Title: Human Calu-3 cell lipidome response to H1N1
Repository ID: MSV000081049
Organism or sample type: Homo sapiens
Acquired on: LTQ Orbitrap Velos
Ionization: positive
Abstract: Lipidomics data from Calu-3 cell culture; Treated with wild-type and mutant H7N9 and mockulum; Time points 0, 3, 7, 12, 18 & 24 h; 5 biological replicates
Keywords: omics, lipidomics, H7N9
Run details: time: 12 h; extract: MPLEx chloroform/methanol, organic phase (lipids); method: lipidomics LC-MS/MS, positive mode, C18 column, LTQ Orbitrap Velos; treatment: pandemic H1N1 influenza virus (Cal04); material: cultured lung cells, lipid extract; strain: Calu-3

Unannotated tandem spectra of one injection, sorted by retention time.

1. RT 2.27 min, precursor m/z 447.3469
dominant [above 50% of base peak]:
141.066 / 289.035
intermediate [15-50%]:
307.244 / 431.046
minor [below 15%]:
85.104 / 99.124 / 387.104 / 391.118 / 406.089 / 406.805 / 428.972 / 429.943

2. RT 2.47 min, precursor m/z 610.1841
dominant [above 50% of base peak]:
355.070
intermediate [15-50%]:
149.045 / 221.084 / 285.010 / 299.062
minor [below 15%]:
167.055 / 225.043 / 239.094 / 266.998 / 281.051 / 344.976 / 400.984 / 415.038 / 418.995

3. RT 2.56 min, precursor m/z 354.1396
dominant [above 50% of base peak]:
247.005 / 336.964
intermediate [15-50%]:
130.960
minor [below 15%]:
188.929 / 224.996 / 265.071 / 310.068 / 322.166

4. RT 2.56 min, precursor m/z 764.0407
dominant [above 50% of base peak]:
136.062
intermediate [15-50%]:
340.891 / 363.930 / 397.994 / 416.005
minor [below 15%]:
97.029 / 107.941 / 123.055 / 128.071 / 155.929 / 162.873 / 232.083 / 250.093 / 283.962 / 307.962 / 312.897 / 330.905 / 348.074 / 381.942 / 413.991 / 429.984 / 475.943 / 477.959 / 492.945 / 493.956 / 519.970 / 568.377 / 748.140

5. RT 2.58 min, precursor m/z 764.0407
dominant [above 50% of base peak]:
642.059
intermediate [15-50%]:
480.873 / 570.006 / 587.925 / 623.938 / 727.960 / 745.766
minor [below 15%]:
340.886 / 348.052 / 435.047 / 444.851 / 462.869 / 476.020 / 478.046 / 494.012 / 520.060 / 559.981 / 575.020 / 577.170 / 578.446 / 592.903 / 606.036 / 665.489 / 666.110 / 701.378 / 732.177 / 746.621 / 755.026

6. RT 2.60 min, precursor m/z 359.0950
dominant [above 50% of base peak]:
243.066 / 315.177 / 341.166
intermediate [15-50%]:
213.145 / 225.073 / 287.168 / 323.077 / 327.128
minor [below 15%]:
129.140 / 157.027 / 170.942 / 176.095 / 185.116 / 198.078 / 201.132 / 227.265 / 231.136 / 241.147 / 247.276 / 271.235 / 277.122 / 280.999 / 299.029 / 301.196 / 313.205 / 316.990 / 340.349 / 342.135

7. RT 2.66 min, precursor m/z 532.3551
dominant [above 50% of base peak]:
375.171
intermediate [15-50%]:
431.234
minor [below 15%]:
319.109 / 487.296

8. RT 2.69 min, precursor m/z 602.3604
dominant [above 50% of base peak]:
487.243
intermediate [15-50%]:
567.283 / 577.845 / 584.372
minor [below 15%]:
247.249 / 268.115 / 369.362 / 407.254 / 414.347 / 431.271 / 468.762 / 487.927 / 509.308 / 512.297 / 521.350 / 528.425 / 530.088 / 539.294 / 544.370 / 549.304 / 551.500 / 557.358 / 560.403 / 566.098 / 582.741 / 585.358 / 588.899 / 598.294

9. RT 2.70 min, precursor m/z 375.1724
dominant [above 50% of base peak]:
319.109 / 375.172
intermediate [15-50%]:
263.046

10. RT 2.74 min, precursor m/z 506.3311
dominant [above 50% of base peak]:
376.175 / 377.177 / 433.241
intermediate [15-50%]:
432.236 / 489.303
minor [below 15%]:
92.918 / 108.044 / 199.221 / 222.051 / 263.044 / 278.734 / 290.231 / 319.091 / 320.109 / 337.087 / 375.161 / 379.230 / 431.227 / 443.751

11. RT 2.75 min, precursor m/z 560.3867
dominant [above 50% of base peak]:
487.317 / 542.228 / 543.287
intermediate [15-50%]:
497.334 / 515.452 / 525.322 / 551.319
minor [below 15%]:
235.282 / 279.068 / 369.159 / 370.995 / 397.222 / 425.407 / 427.279 / 430.159 / 431.229 / 445.375 / 461.326 / 479.223 / 485.282 / 488.347 / 493.937 / 498.414 / 500.373 / 514.408 / 521.482 / 528.238 / 549.397

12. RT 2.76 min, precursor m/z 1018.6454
dominant [above 50% of base peak]:
1000.435
intermediate [15-50%]:
533.073 / 569.372 / 570.343 / 955.485 / 962.354 / 982.785 / 983.486 / 991.920 / 996.306 / 1001.364
minor [below 15%]:
380.685 / 635.521 / 657.343 / 666.296 / 696.376 / 795.545 / 825.037 / 869.606 / 870.725 / 885.442 / 929.479 / 956.401 / 975.670 / 979.712 / 986.014 / 987.414 / 990.563
